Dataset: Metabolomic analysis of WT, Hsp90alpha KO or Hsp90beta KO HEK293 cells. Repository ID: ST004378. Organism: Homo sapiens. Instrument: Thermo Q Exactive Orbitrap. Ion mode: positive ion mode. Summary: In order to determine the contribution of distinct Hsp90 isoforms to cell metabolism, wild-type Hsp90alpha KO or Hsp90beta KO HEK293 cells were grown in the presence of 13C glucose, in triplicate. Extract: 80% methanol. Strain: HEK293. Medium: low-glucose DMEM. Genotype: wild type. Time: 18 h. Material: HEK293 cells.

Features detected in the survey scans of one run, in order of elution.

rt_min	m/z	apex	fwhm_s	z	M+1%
19.41	279.005	4.4e4	6	-	-
19.41	177.007	4.2e4	6	-	-
19.41	152.057	4.2e4	6	-	-
19.41	74.096	4.1e4	6	-	-
19.41	222.001	4.0e4	7	-	-
19.41	76.039	3.8e4	6	-	-
19.41	275.934	3.7e4	6	-	-
19.41	307.083	3.7e4	6	2	20
19.41	203.007	3.7e4	10	-	-
19.41	262.935	3.6e4	4	-	-
19.41	202.056	3.6e4	6	-	-
19.41	136.931	3.5e4	6	-	-
19.41	194.118	3.4e4	6	-	-
19.41	142.047	3.4e4	4	-	-
19.41	134.045	3.4e4	6	-	-
19.41	169.058	3.2e4	4	-	-
19.41	84.081	3.2e4	6	-	-
19.41	234.025	2.9e4	4	-	-
19.41	316.961	2.8e4	11	-	-
19.41	209.052	2.8e4	7	-	-
19.41	297.916	2.8e4	6	-	-
19.41	112.051	2.6e4	7	-	-
19.43	241.049	1.1e5	7	1	6
19.43	222.005	1.1e5	6	-	-
19.43	322.077	1.0e5	10	1	10
19.43	222.055	8.3e4	8	1	8
19.43	262.981	6.9e4	7	-	-
19.43	348.070	5.5e4	10	1	14
19.43	206.027	5.4e4	6	-	-
19.43	199.039	5.0e4	6	-	-
19.43	198.989	4.8e4	6	-	-
19.43	218.034	4.5e4	6	-	-
19.43	225.029	4.3e4	6	-	-
19.43	183.062	3.6e4	6	1	17
19.43	206.077	3.4e4	6	-	-
19.45	81.045	5.6e4	7	-	-
19.45	102.128	4.9e4	8	-	-
19.52	136.062	2.0e5	14	-	-
19.52	176.962	7.6e4	10	-	-
19.52	114.091	5.0e4	12	-	-
19.52	428.037	4.0e4	11	-	-
19.52	133.061	3.1e4	22	-	-
19.52	132.102	2.9e4	11	-	-
19.59	102.128	1.8e5	6	-	-
19.59	81.045	9.7e4	11	1	5
19.59	130.159	8.3e4	15	-	-
19.59	74.096	7.8e4	6	-	-
19.59	123.079	7.3e4	8	1	7
19.59	104.992	4.9e4	10	-	-
19.59	76.039	4.9e4	6	-	-
19.59	118.050	4.6e4	6	-	-
19.59	101.071	4.6e4	18	-	-
19.59	99.055	4.3e4	14	-	-
19.59	117.066	4.2e4	6	-	-
19.59	100.063	3.5e4	18	-	-
19.59	103.050	3.3e4	10	-	-
19.59	74.060	2.9e4	6	-	-
19.63	102.055	1.8e5	10	-	-
19.63	83.060	9.8e4	14	-	-
19.66	85.076	6.8e4	11	-	-
19.68	102.055	1.6e5	4	-	-
19.70	308.091	4.9e4	32	1	11
19.77	98.071	2.6e5	4	-	-
19.77	173.985	5.4e4	21	-	-
19.77	87.092	3.5e4	12	-	-
19.77	154.977	2.7e4	14	-	-
19.80	102.055	1.9e5	6	1	4
19.80	85.076	9.1e4	6	-	-
19.80	83.060	8.2e4	6	-	-
19.80	144.982	4.5e4	23	-	-
19.80	74.096	4.4e4	4	-	-
19.80	104.071	3.2e4	6	-	-
19.84	234.956	3.8e4	16	-	-
19.91	181.028	2.6e5	10	-	-
19.91	142.097	2.6e5	5	-	-
19.91	140.002	2.2e5	14	-	-
19.91	131.081	1.8e5	4	-	-
19.91	199.001	1.2e5	8	-	-
19.91	147.113	9.3e4	18	-	-
19.91	169.108	8.7e4	17	-	-
19.91	155.129	7.9e4	4	-	-
19.91	200.997	5.5e4	4	-	-
19.91	157.975	4.6e4	8	-	-
19.91	177.087	3.4e4	18	-	-
19.91	127.049	2.7e4	10	-	-
19.93	74.096	3.4e5	10	-	-
19.93	128.082	2.6e5	17	-	-
19.93	118.086	1.9e5	17	-	-
19.93	144.113	1.9e5	13	-	-
19.93	167.129	9.8e4	13	-	-
19.93	169.145	8.3e4	13	-	-
19.93	134.045	7.8e4	18	-	-
19.93	200.023	7.5e4	10	-	-
19.93	171.124	7.2e4	17	-	-
19.93	123.067	6.4e4	14	-	-
19.93	142.134	6.2e4	18	-	-
19.93	129.122	5.5e4	16	-	-
19.93	146.129	5.5e4	16	-	-
19.93	186.123	5.3e4	14	-	-
19.93	185.140	4.4e4	10	-	-
